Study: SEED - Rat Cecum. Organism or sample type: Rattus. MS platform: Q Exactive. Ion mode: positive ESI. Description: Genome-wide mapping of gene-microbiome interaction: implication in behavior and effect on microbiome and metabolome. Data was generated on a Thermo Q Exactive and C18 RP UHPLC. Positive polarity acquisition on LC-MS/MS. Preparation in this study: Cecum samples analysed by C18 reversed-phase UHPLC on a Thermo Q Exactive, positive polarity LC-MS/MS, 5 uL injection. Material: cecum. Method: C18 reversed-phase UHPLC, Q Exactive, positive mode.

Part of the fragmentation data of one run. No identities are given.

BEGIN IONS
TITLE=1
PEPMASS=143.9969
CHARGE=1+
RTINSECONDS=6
84.9598 999
122.0193 429
120.0236 334
121.9661 161
102.9703 153
97.0076 116
83.9300 44
102.9480 42
END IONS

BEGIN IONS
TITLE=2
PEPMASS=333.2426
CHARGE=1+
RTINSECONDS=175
333.2424 999
107.0859 128
135.1163 67
159.1148 52
285.2204 52
149.1328 50
297.2194 48
147.1166 48
161.1317 44
247.7583 43
120.0810 42
117.9407 37
160.0110 35
95.0853 35
END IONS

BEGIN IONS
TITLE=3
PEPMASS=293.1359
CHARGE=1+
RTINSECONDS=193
293.1358 999
230.1552 49
275.1259 48
168.1026 41
247.0757 38
140.1113 32
186.2352 30
105.1341 29
118.0653 29
196.9980 29
79.9601 25
55.9472 23
END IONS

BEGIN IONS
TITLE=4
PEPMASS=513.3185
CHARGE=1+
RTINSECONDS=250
513.3176 999
331.0828 104
274.1865 75
454.2714 71
50.0281 63
END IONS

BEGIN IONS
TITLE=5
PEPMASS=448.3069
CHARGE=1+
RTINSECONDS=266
448.3061 999
110.0270 143
218.1024 31
357.6771 29
322.1007 29
END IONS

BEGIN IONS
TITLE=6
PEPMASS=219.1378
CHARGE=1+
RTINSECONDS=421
156.9695 999
138.9588 410
113.9636 254
161.1321 182
90.9478 52
72.9374 46
119.0855 45
179.9857 45
END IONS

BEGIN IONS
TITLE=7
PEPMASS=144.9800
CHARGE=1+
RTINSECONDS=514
121.9661 999
62.9294 189
103.9556 119
144.9821 43
END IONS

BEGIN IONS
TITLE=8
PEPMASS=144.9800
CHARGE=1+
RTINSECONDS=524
121.9661 999
62.9294 195
103.9556 131
144.9820 45
END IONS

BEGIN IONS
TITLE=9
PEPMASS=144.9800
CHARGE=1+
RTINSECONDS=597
121.9661 999
62.9294 201
103.9555 114
144.9819 49
END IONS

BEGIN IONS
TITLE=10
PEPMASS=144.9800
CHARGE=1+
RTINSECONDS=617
121.9662 999
62.9295 179
103.9556 125
144.9822 43
END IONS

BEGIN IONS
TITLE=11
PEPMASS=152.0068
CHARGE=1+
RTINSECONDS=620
88.0045 999
97.0097 661
115.9637 260
138.9796 240
END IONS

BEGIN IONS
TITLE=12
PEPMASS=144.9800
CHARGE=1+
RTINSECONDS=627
121.9662 999
62.9295 204
103.9556 137
144.9823 60
END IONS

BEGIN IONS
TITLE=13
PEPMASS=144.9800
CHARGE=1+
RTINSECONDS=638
121.9662 999
62.9295 168
103.9556 128
END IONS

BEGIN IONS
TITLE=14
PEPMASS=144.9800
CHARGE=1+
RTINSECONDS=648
121.9661 999
62.9295 192
103.9555 115
144.9825 47
END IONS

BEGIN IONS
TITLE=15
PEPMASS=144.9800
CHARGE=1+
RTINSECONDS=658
121.9662 999
62.9295 207
103.9556 103
144.9822 56
END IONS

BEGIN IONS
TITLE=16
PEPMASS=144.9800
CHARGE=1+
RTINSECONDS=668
121.9662 999
62.9295 184
103.9555 127
144.9823 50
END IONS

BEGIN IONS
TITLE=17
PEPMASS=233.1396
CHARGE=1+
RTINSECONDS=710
233.1413 999
174.1025 525
109.0760 488
124.0867 441
191.1304 392
150.1030 259
148.0857 246
190.1351 151
191.1542 105
125.0325 105
174.1276 102
149.1076 95
136.0869 93
125.0819 92
151.0981 80
149.0822 80
191.0913 79
173.1068 79
174.0657 76
175.0981 70
150.0769 70
147.0911 70
END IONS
